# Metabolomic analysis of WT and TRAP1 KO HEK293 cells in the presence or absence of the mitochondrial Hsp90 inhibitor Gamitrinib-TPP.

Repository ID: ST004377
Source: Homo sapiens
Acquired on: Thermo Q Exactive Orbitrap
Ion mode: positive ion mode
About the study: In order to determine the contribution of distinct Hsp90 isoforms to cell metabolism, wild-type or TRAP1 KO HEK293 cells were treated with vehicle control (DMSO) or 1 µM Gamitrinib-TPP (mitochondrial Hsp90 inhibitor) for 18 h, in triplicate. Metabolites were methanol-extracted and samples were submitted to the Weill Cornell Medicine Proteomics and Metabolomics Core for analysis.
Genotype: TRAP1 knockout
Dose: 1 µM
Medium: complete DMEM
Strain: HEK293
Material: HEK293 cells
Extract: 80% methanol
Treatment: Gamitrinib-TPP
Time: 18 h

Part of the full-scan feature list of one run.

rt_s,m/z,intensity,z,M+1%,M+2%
863,277.103,2.2e5,1,9,-
863,631.170,1.3e5,1,27,-
863,408.161,4.2e4,-,-,-
863,259.092,3.9e4,-,-,-
863,350.156,2.9e4,-,-,-
863,469.021,2.6e4,-,-,-
863,175.119,1.7e4,-,-,-
863,158.045,1.6e4,-,-,-
863,463.014,1.6e4,-,-,-
864,349.062,7.9e4,1,15,-
864,440.824,2.6e4,-,-,-
864,336.140,1.5e4,-,-,-
865,447.039,1.2e5,1,13,-
865,604.982,1.8e4,-,-,-
865,114.087,1.6e4,-,-,-
865,305.080,1.4e4,-,-,-
868,262.907,2.2e5,-,-,-
868,322.873,4.0e4,-,-,-
868,193.002,3.0e4,-,-,-
868,316.865,2.5e4,-,-,-
868,341.918,2.0e4,-,-,-
868,424.865,1.6e4,-,-,-
868,412.895,1.5e4,-,-,-
868,586.779,1.5e4,-,-,-
869,164.930,1.9e5,-,-,-
869,300.892,1.1e5,-,-,-
869,158.922,8.1e4,-,-,-
869,340.884,4.6e4,-,-,-
869,242.907,2.1e4,-,-,-
869,355.019,2.0e4,-,-,-
869,284.889,1.9e4,-,-,-
869,506.814,1.8e4,-,-,-
869,298.902,1.7e4,-,-,-
869,366.881,1.6e4,-,-,-
869,454.869,1.6e4,-,-,-
870,369.250,9.5e4,1,20,-
870,180.904,3.8e4,-,-,-
870,404.865,3.2e4,-,-,-
870,246.922,1.9e4,-,-,-
870,405.029,1.8e4,-,-,-
870,298.187,1.7e4,-,-,-
870,307.051,1.6e4,-,-,-
872,326.888,2.4e4,-,-,-
872,236.899,1.6e4,-,-,-
873,285.069,1.4e5,1,11,-
873,776.214,1.6e4,-,-,-
873,432.888,1.5e4,-,-,-
874,245.077,1.7e5,1,10,-
874,190.098,1.4e4,-,-,-
876,261.121,1.4e4,-,-,-
877,357.249,3.3e4,-,-,-
877,180.894,2.6e4,-,-,-
878,262.897,1.1e5,-,-,-
878,271.054,9.6e4,-,-,-
878,420.840,3.3e4,-,-,-
878,382.883,2.7e4,-,-,-
878,278.871,2.5e4,-,-,-
878,284.879,2.4e4,-,-,-
878,304.906,2.0e4,-,-,-
878,500.807,1.8e4,-,-,-
878,340.874,1.8e4,-,-,-
878,134.045,1.7e4,-,-,-
878,438.842,1.6e4,-,-,-
878,370.897,1.5e4,-,-,-
878,310.930,1.5e4,-,-,-
880,164.921,1.3e5,-,-,-
880,318.893,5.8e4,-,-,-
880,224.992,3.7e4,-,-,-
880,398.858,3.3e4,-,-,-
880,240.916,2.5e4,-,-,-
880,176.962,2.3e4,-,-,-
880,348.915,2.2e4,-,-,-
880,253.980,1.9e4,-,-,-
880,268.949,1.6e4,-,-,-
880,256.928,1.6e4,-,-,-
880,228.928,1.5e4,-,-,-
881,262.888,1.6e5,-,-,-
881,212.954,7.7e4,-,-,-
881,278.910,4.5e4,-,-,-
881,198.943,3.0e4,-,-,-
881,264.884,1.6e4,-,-,-
881,612.127,1.5e4,-,-,-
881,284.870,1.4e4,-,-,-
882,190.972,6.0e4,-,-,-
882,257.932,5.0e4,-,-,-
882,278.862,4.4e4,-,-,-
882,310.921,4.0e4,-,-,-
882,168.990,3.9e4,-,-,-
882,185.128,3.3e4,-,-,-
882,332.903,3.0e4,-,-,-
882,186.016,2.3e4,-,-,-
882,382.836,1.9e4,-,-,-
884,158.913,6.3e4,-,-,-
884,137.983,4.0e4,-,-,-
884,252.977,2.5e4,-,-,-
884,199.939,2.1e4,-,-,-
884,205.947,1.8e4,-,-,-
885,250.038,2.1e4,-,-,-
885,210.016,1.8e4,-,-,-
886,444.031,1.6e5,1,12,-
